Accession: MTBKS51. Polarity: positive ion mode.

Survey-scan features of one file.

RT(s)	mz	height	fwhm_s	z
42	146.165	2.9e2	5	-
43	110.001	7.9e2	4	-
43	223.988	5.7e2	4	-
43	198.939	4.4e2	4	1
43	200.971	4.1e2	4	-
43	111.011	3.1e2	5	-
43	640.883	3.1e2	3	-
43	112.007	2.9e2	4	-
43	638.884	2.6e2	4	-
43	426.898	2.3e2	4	-
43	125.988	2.2e2	4	-
43	382.928	2.0e2	4	-
43	128.021	2.0e2	4	-
43	639.885	1.9e2	3	-
43	114.989	1.9e2	4	-
43	656.861	1.8e2	3	-
43	214.916	1.7e2	4	-
43	654.863	1.7e2	4	-
43	384.924	1.6e2	3	-
43	202.972	1.6e2	4	-
43	184.962	1.4e2	4	1
43	655.860	1.4e2	3	-
43	556.862	1.4e2	4	-
43	383.931	1.4e2	4	-
43	540.882	1.4e2	4	-
44	182.963	3.6e2	4	-
44	312.919	2.0e2	4	1
44	224.991	2.0e2	4	-
44	225.989	1.9e2	3	1
44	151.036	1.5e2	4	-
45	114.102	3.5e2	3	-
45	131.128	3.4e2	6	1
46	322.866	3.5e2	2	-
46	336.843	3.2e2	2	-
47	374.808	2.0e2	3	-
47	209.011	1.6e2	2	-
47	290.845	3.1e3	3	1
47	206.881	1.8e3	3	-
47	542.729	1.2e3	3	-
47	122.923	1.1e3	4	-
47	458.767	9.0e2	3	-
47	632.654	7.8e2	2	-
47	544.730	6.6e2	3	-
47	716.616	6.5e2	2	-
47	208.885	6.0e2	3	-
47	718.613	5.1e2	2	-
47	800.577	4.9e2	2	-
47	634.653	4.8e2	3	-
47	460.768	4.6e2	3	-
47	464.727	4.3e2	3	-
47	806.544	3.2e2	2	-
47	382.764	2.8e2	3	-
47	1054.458	2.4e2	2	-
47	124.925	2.3e2	3	-
47	712.650	1.8e2	2	-
47	720.606	1.7e2	2	-
47	972.487	1.6e2	3	-
47	636.648	1.5e2	2	-
48	722.580	3.3e2	3	-
48	334.991	3.3e2	2	-
48	418.953	3.2e2	2	-
49	251.028	1.8e3	2	-
49	181.961	9.0e2	2	-
49	208.973	7.8e2	2	-
49	222.989	6.9e2	3	-
49	112.896	4.3e2	2	-
49	114.895	2.0e2	2	-
49	213.074	1.1e3	2	-
49	196.049	1.8e2	3	-
49	210.975	1.4e2	2	-
50	176.123	4.2e2	2	-
50	185.033	1.0e3	2	-
50	139.915	1.8e2	2	-
50	240.867	1.6e2	2	-
51	147.074	5.8e2	4	-
51	258.110	2.1e2	4	-
51	174.896	2.0e2	6	-
51	104.100	6.4e2	4	-
51	148.062	3.0e2	7	-
52	159.076	2.4e2	3	-
52	219.026	2.2e2	5	-
53	214.060	1.5e2	4	-
53	455.113	1.0e3	3	1
54	175.117	3.0e2	10	-
54	381.078	1.9e2	5	-
55	458.184	1.6e3	2	1
55	116.384	5.3e2	2	-
56	723.197	7.7e2	3	-
56	244.091	7.5e2	3	-
56	382.081	7.4e2	5	-
56	783.220	5.5e2	3	1
56	620.239	5.4e2	2	-
56	1065.317	4.7e2	3	-
56	343.123	3.9e2	3	-
56	586.211	2.6e2	2	-
56	1407.434	2.3e2	2	-
56	885.253	2.3e2	3	-
56	163.063	2.3e2	3	-
56	945.273	2.0e2	2	-
56	1227.377	1.7e2	3	1
56	1125.338	1.6e2	2	-
56	523.191	1.5e2	2	-
56	652.234	1.5e2	2	-
56	928.323	1.4e2	2	-
56	543.131	1.2e3	3	1
56	325.111	6.9e2	3	-
56	279.047	2.9e2	2	-
56	441.099	2.9e2	3	-
56	127.040	2.8e2	3	-
56	261.037	2.4e2	4	-
56	145.050	2.3e2	3	-
56	448.167	2.0e2	4	-
56	360.151	1.8e2	3	-
56	748.261	1.7e2	2	-
56	739.162	1.6e2	4	1
56	482.106	1.6e2	3	1
56	256.082	1.5e2	2	-
57	664.121	2.8e2	3	-
57	837.137	1.5e2	4	1
58	263.015	4.3e2	9	1
58	130.085	1.4e2	2	-
58	517.005	1.4e2	4	-
78	118.085	2.2e2	3	1
88	179.048	3.7e2	8	1
88	310.088	3.2e2	8	1
88	251.069	1.8e2	7	1
89	308.076	2.0e3	6	-
89	309.094	5.6e2	8	-
89	233.059	1.6e2	8	-
91	482.107	2.1e2	8	1
98	118.032	1.6e2	8	-
99	332.995	1.4e2	9	-
102	130.049	1.5e2	10	-
102	211.966	1.3e2	7	-
102	326.967	1.4e2	6	1
110	332.132	7.2e2	4	1
113	307.077	5.7e2	4	2
113	613.159	5.1e2	3	1
113	308.084	1.8e2	4	2
113	165.055	1.4e2	4	-
114	484.115	2.3e2	3	1
114	182.081	1.9e2	4	-
119	132.101	2.9e2	3	-
121	121.064	2.1e2	3	-
124	132.101	3.2e2	3	1
127	158.961	1.3e2	7	-
131	180.087	1.6e2	2	-
133	667.153	3.0e3	4	1
133	294.098	2.9e3	5	-
133	1040.206	7.0e2	4	1
133	960.250	3.2e2	4	1
133	1493.221	2.4e2	3	1
134	132.040	1.9e3	4	-
134	374.055	8.9e2	5	1
134	747.111	8.3e2	4	1
134	295.106	4.8e2	5	-
134	133.053	3.2e2	6	-
134	132.328	3.1e2	4	-
134	1413.263	2.8e2	3	1
134	134.046	2.8e2	5	1
134	296.101	2.7e2	4	1
134	1120.163	2.7e2	4	1
134	132.380	2.1e2	3	-
134	1786.333	1.4e2	4	1
135	1094.128	2.7e2	5	1
136	691.109	1.5e2	7	1
136	316.000	1.5e2	7	-
137	427.978	1.5e2	5	1
138	347.012	2.2e2	5	-
138	348.019	1.5e2	5	1
139	538.126	7.7e2	3	1
142	224.076	2.2e2	3	-
142	386.129	2.0e2	3	1
142	146.061	1.6e2	3	-
144	209.043	4.7e2	3	-
144	180.064	3.3e2	2	-
144	227.076	2.3e2	3	-
146	210.073	5.9e2	2	1
146	164.070	2.6e2	2	-
150	158.962	1.4e2	14	-
152	381.000	2.7e2	4	1
152	310.074	9.8e2	4	1
152	328.087	7.0e2	3	1
152	522.112	4.9e2	2	1
152	166.035	4.6e2	3	1
152	148.025	3.5e2	4	1
152	735.130	2.9e2	3	-
152	460.958	1.4e2	4	-
153	118.031	4.1e2	3	1
153	461.963	3.0e2	5	1
153	432.003	2.1e2	5	-
154	166.082	6.6e2	2	-
159	369.997	2.5e2	4	-
159	384.114	2.5e2	2	-
159	371.004	1.5e2	3	1
159	155.033	1.8e2	3	1
162	220.119	1.5e2	3	-
165	125.022	2.8e2	3	-
169	879.247	2.8e2	2	-
170	400.142	1.3e3	3	-
